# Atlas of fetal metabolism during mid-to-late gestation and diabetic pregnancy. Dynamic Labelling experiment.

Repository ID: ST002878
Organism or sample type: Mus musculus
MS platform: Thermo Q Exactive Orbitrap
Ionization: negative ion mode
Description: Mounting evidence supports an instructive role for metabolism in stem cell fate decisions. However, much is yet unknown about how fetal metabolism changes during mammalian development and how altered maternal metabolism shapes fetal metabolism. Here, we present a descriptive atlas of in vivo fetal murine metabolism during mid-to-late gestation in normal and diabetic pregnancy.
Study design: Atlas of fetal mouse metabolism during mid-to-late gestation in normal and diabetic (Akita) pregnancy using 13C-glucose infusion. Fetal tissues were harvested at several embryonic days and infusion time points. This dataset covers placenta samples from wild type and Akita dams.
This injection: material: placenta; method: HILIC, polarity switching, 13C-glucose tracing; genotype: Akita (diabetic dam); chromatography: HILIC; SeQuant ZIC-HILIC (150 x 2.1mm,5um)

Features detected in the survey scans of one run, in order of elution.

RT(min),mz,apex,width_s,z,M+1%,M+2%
6.67,521.921,2.5e5,13,-,-,-
6.67,461.919,2.4e5,13,-,-,-
6.67,211.000,2.0e5,13,-,-,-
6.72,195.049,4.1e6,13,1,6,-
6.72,346.036,3.7e5,13,-,-,-
6.72,376.100,3.3e5,16,-,-,-
6.72,233.006,2.7e5,13,-,-,-
6.78,131.045,2.7e6,16,-,-,-
6.78,320.928,8.7e5,16,-,-,-
6.78,113.034,5.5e5,16,-,-,-
6.78,169.000,5.5e5,13,-,-,-
6.78,114.018,3.2e5,16,-,-,-
6.78,376.894,2.3e5,13,-,-,-
6.78,223.009,2.1e5,19,-,-,-
6.78,530.078,2.0e5,13,-,-,-
6.78,247.983,2.0e5,29,-,-,-
6.83,145.060,3.5e7,25,1,6,2
6.83,183.016,6.8e6,16,1,6,7
6.83,127.050,3.8e6,25,1,6,2
6.83,130.049,1.8e6,16,1,5,-
6.83,662.099,1.7e6,16,1,25,6
6.83,540.051,1.7e6,16,1,18,5
6.83,325.124,1.6e6,28,1,16,-
6.83,238.983,9.9e5,16,-,-,-
6.83,167.042,8.3e5,19,-,-,-
6.83,578.007,6.0e5,16,1,17,-
6.83,125.034,3.2e5,25,-,-,-
6.83,331.144,3.1e5,28,-,-,-
6.83,146.057,2.4e5,28,-,-,-
6.83,109.039,2.4e5,31,-,-,-
6.83,304.955,2.3e5,13,-,-,-
6.88,286.059,2.7e7,12,1,10,4
6.88,324.092,7.7e6,12,1,12,2
6.88,88.039,7.6e6,31,1,2,-
6.88,166.016,7.1e6,12,1,4,14
6.88,292.079,4.2e6,12,-,-,-
6.88,324.015,2.2e6,12,-,-,-
6.88,203.972,1.4e6,12,-,-,-
6.88,233.983,1.3e6,12,-,-,-
6.88,362.048,9.4e5,12,1,13,-
6.88,116.034,7.4e5,12,-,-,-
6.88,236.076,4.1e5,12,-,-,-
6.88,308.041,3.9e5,12,-,-,-
6.88,330.035,3.6e5,12,-,-,-
6.88,289.069,3.4e5,12,1,28,-
6.88,301.949,3.3e5,12,-,-,-
6.88,291.076,3.1e5,12,-,-,-
6.88,187.998,3.1e5,12,-,-,-
6.88,242.006,3.0e5,12,-,-,-
6.88,310.113,2.8e5,19,1,12,-
6.88,205.979,2.2e5,12,-,-,-
6.88,236.993,2.2e5,12,-,-,-
6.88,91.049,2.2e5,18,-,-,-
6.88,79.955,2.1e5,12,-,-,-
6.88,215.972,2.0e5,12,-,-,-
6.93,108.011,3.0e6,18,1,2,4
6.93,288.074,7.9e5,24,1,9,12
6.98,188.055,2.6e5,15,-,-,-
7.03,239.967,7.9e5,15,-,-,-
7.03,321.912,3.4e5,15,-,-,-
7.03,412.030,2.0e5,15,-,-,-
7.08,146.044,4.3e7,12,1,7,5
7.08,128.034,1.1e7,15,1,6,4
7.08,184.000,9.4e6,15,1,7,7
7.08,102.054,6.5e6,12,1,8,2
7.08,168.026,1.5e6,12,1,8,-
7.08,403.146,5.8e5,12,-,-,-
7.08,315.070,5.1e5,15,-,-,-
7.08,331.053,4.8e5,12,-,-,-
7.08,353.025,3.2e5,12,-,-,-
7.08,441.102,3.1e5,12,-,-,-
7.08,364.063,2.8e5,12,-,-,-
7.08,281.977,2.7e5,15,-,-,-
7.08,223.993,2.6e5,12,-,-,-
7.08,304.043,2.0e5,12,-,-,-
7.08,293.977,2.0e5,15,-,-,-
7.08,314.086,1.9e5,12,-,-,-
7.13,171.005,1.3e7,15,1,3,-
7.13,256.094,3.2e6,18,1,8,-
7.13,318.094,2.7e6,15,1,10,-
7.13,197.020,2.5e6,18,1,5,-
7.13,168.016,2.3e6,15,1,4,7
7.13,242.078,1.4e6,15,1,7,-
7.13,208.961,1.2e6,18,-,-,-
7.13,387.163,9.7e5,12,-,-,-
7.13,71.012,6.7e5,34,-,-,-
7.13,226.047,5.2e5,15,-,-,-
7.13,152.994,4.3e5,18,-,-,-
7.13,328.115,4.2e5,15,1,11,-
7.13,143.033,3.7e5,34,-,-,-
7.13,118.040,3.1e5,34,-,-,-
7.13,192.987,2.9e5,18,-,-,-
7.13,223.983,2.7e5,18,-,-,-
7.13,321.129,2.4e5,18,-,-,-
7.13,240.038,2.2e5,15,-,-,-
7.18,367.103,9.2e6,24,1,16,5
7.18,88.039,7.5e6,18,1,3,-
7.18,125.016,5.9e6,15,1,4,4
7.18,130.061,4.9e6,15,1,4,-
7.18,373.123,3.1e6,24,1,8,4
